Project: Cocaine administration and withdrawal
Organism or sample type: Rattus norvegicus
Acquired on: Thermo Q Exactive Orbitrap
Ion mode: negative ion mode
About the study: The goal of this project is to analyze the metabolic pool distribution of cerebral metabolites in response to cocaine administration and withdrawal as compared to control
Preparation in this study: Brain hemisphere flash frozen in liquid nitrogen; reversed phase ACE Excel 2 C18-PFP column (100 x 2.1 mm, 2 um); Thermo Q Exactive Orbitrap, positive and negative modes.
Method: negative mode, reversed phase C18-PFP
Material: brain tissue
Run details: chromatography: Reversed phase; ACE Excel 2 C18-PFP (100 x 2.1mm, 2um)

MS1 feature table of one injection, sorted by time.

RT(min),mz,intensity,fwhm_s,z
0.65,864.6,1.8e4,4,-
0.65,255.2,1.8e4,6,-
0.65,560.1,1.7e4,2,-
0.65,581.9,1.7e4,4,-
0.65,540.8,1.7e4,2,-
0.65,294.0,1.7e4,3,-
0.65,370.0,1.7e4,2,-
0.65,619.9,1.6e4,4,-
0.65,793.7,1.6e4,3,-
0.65,566.7,1.6e4,4,-
0.65,535.8,1.5e4,4,-
0.65,778.0,1.5e4,2,-
0.65,584.8,1.5e4,3,-
0.65,411.9,1.5e4,4,-
0.65,750.8,1.5e4,5,-
0.65,665.8,1.5e4,2,-
0.65,481.0,1.5e4,4,-
0.65,476.9,1.4e4,4,-
0.65,953.7,1.4e4,2,-
0.65,415.0,1.4e4,5,-
0.65,740.9,1.3e4,4,-
0.65,855.6,1.2e4,2,-
0.65,661.1,1.2e4,2,-
0.66,188.0,4.9e4,2,-
0.66,472.6,4.7e4,2,-
0.66,189.0,4.4e4,2,-
0.66,217.1,4.2e4,3,-
0.66,291.1,3.9e4,2,-
0.66,504.9,3.8e4,3,-
0.66,489.8,3.7e4,2,1
0.66,371.0,3.6e4,4,-
0.66,690.8,3.6e4,2,-
0.66,288.0,3.5e4,2,-
0.66,377.0,3.3e4,3,-
0.66,636.1,3.2e4,4,-
0.66,771.9,3.2e4,3,1
0.66,382.3,3.1e4,1,-
0.66,467.2,3.1e4,5,-
0.66,529.1,3.1e4,3,-
0.66,857.6,3.1e4,2,-
0.66,451.9,3.1e4,3,-
0.66,922.8,3.0e4,3,1
0.66,720.0,2.9e4,2,-
0.66,701.7,2.9e4,4,-
0.66,273.0,2.9e4,5,-
0.66,894.6,2.8e4,3,-
0.66,418.0,2.8e4,4,-
0.66,507.8,2.8e4,4,-
0.66,630.7,2.7e4,2,-
0.66,557.8,2.7e4,2,-
0.66,456.0,2.7e4,3,-
0.66,604.7,2.7e4,3,-
0.66,736.9,2.7e4,4,-
0.66,865.7,2.7e4,2,-
0.66,736.0,2.6e4,2,-
0.66,612.8,2.6e4,2,-
0.66,710.9,2.6e4,2,-
0.66,691.7,2.6e4,4,-
0.66,679.7,2.6e4,1,1
0.66,732.9,2.6e4,4,-
0.66,428.9,2.5e4,4,-
0.66,840.5,2.5e4,2,-
0.66,519.8,2.5e4,4,-
0.66,674.1,2.5e4,3,-
0.66,963.5,2.4e4,3,1
0.66,600.0,2.4e4,3,-
0.66,803.7,2.4e4,2,-
0.66,438.1,2.4e4,4,-
0.66,355.0,2.4e4,6,-
0.66,685.7,2.3e4,3,-
0.66,919.1,2.3e4,3,-
0.66,842.6,2.3e4,4,-
0.66,503.8,2.2e4,3,-
0.66,900.5,2.2e4,1,1
0.66,693.9,2.2e4,3,-
0.66,819.9,2.2e4,2,-
0.66,200.2,2.2e4,5,-
0.66,877.8,2.2e4,3,-
0.66,492.9,2.2e4,2,-
0.66,810.9,2.1e4,2,-
0.66,726.3,2.1e4,3,-
0.66,296.1,2.1e4,3,-
0.66,761.7,2.1e4,3,-
0.66,573.7,2.1e4,4,-
0.66,526.9,2.1e4,4,-
0.66,618.9,2.0e4,3,-
0.66,256.0,2.0e4,4,-
0.66,409.0,2.0e4,3,-
0.66,661.7,2.0e4,3,-
0.66,817.7,2.0e4,2,-
0.66,595.9,1.9e4,4,-
0.66,535.0,1.9e4,4,-
0.66,422.0,1.9e4,4,-
0.66,456.9,1.9e4,3,-
0.66,744.9,1.9e4,2,-
0.66,973.8,1.9e4,3,-
0.66,669.9,1.9e4,4,-
0.66,641.5,1.9e4,3,-
0.66,706.1,1.9e4,3,-
0.66,724.9,1.9e4,4,-
0.66,532.9,1.8e4,4,-
0.66,550.0,1.8e4,5,-
0.66,585.9,1.8e4,3,-
0.66,576.0,1.8e4,2,-
0.66,823.7,1.8e4,3,-
0.66,869.7,1.8e4,2,-
0.66,906.0,1.8e4,3,-
0.66,534.0,1.7e4,5,-
0.66,468.7,1.7e4,4,-
0.66,586.9,1.7e4,3,-
0.66,378.0,1.6e4,6,-
0.66,464.9,1.6e4,2,-
0.66,797.7,1.6e4,3,-
0.66,807.4,1.4e4,1,-
0.66,650.0,1.4e4,6,-
0.66,625.9,1.2e4,5,-
0.66,555.1,1.2e4,5,-
0.67,311.0,4.5e4,2,-
0.67,284.0,4.1e4,3,-
0.67,252.1,3.8e4,4,-
0.67,441.9,3.7e4,3,-
0.67,498.8,3.2e4,4,1
0.67,539.9,2.8e4,3,-
0.67,469.9,2.7e4,3,-
0.67,502.9,2.7e4,6,-
0.67,423.1,2.7e4,2,-
0.67,851.8,2.7e4,4,-
0.67,302.1,2.7e4,3,-
0.67,545.9,2.6e4,4,-
0.67,466.4,2.6e4,3,-
0.67,771.4,2.6e4,4,-
0.67,759.7,2.6e4,3,1
0.67,917.6,2.6e4,2,-
0.67,967.9,2.5e4,3,-
0.67,578.9,2.5e4,4,-
0.67,915.9,2.4e4,4,-
0.67,415.9,2.4e4,2,-
0.67,777.4,2.4e4,3,-
0.67,607.1,2.3e4,4,-
0.67,553.7,2.3e4,4,-
0.67,861.9,2.2e4,3,-
0.67,431.9,2.2e4,4,-
0.67,440.0,2.2e4,4,-
0.67,930.6,2.2e4,4,-
0.67,487.9,2.2e4,4,-
0.67,948.1,2.2e4,4,-
0.67,202.1,2.1e4,4,-
0.67,942.2,2.1e4,3,-
0.67,461.8,2.1e4,2,-
0.67,410.1,2.1e4,4,-
0.67,870.8,2.0e4,2,-
0.67,773.8,2.0e4,4,-
0.67,945.7,2.0e4,4,-
0.67,711.8,2.0e4,4,-
0.67,847.6,2.0e4,3,-
0.67,572.6,1.9e4,2,-
0.67,746.9,1.9e4,4,1
0.67,652.5,1.9e4,4,-
0.67,614.8,1.9e4,2,-
0.67,970.9,1.9e4,4,-
0.67,638.0,1.8e4,4,-
0.67,886.0,1.8e4,4,-
0.67,312.1,1.8e4,4,-
0.67,542.9,1.7e4,6,-
0.67,830.8,1.7e4,4,-
0.67,723.2,1.7e4,2,-
0.67,755.9,1.7e4,4,-
0.67,600.9,1.7e4,5,-
0.67,549.1,1.6e4,4,-
0.67,860.0,1.6e4,4,-
0.67,494.0,1.6e4,3,-
0.67,483.9,1.5e4,3,-
0.67,602.8,1.4e4,4,-
0.67,990.0,1.4e4,4,-
0.67,987.0,1.4e4,4,-
0.67,795.7,1.2e4,4,-
0.67,640.8,1.2e4,4,-
0.67,270.0,4.8e4,2,-
0.67,437.7,3.0e4,3,-
0.67,473.0,2.9e4,3,-
0.67,981.8,2.8e4,4,-
0.67,483.0,2.6e4,4,-
0.67,425.3,2.6e4,4,-
0.67,505.8,2.4e4,3,-
0.67,479.0,2.3e4,4,-
0.67,303.1,2.2e4,4,-
0.67,562.9,2.1e4,3,-
0.67,434.7,2.1e4,3,-
0.67,438.9,2.0e4,3,-
0.67,883.8,2.0e4,2,1
0.67,448.8,1.9e4,4,-
0.67,509.6,1.9e4,2,-
0.67,420.1,1.9e4,2,-
0.67,518.9,1.9e4,5,-
0.67,975.5,1.8e4,4,-
0.67,764.1,1.8e4,3,-
0.67,980.8,1.7e4,4,-
0.67,498.3,1.7e4,5,-
0.67,893.4,1.5e4,2,-
0.67,773.3,1.4e4,4,-
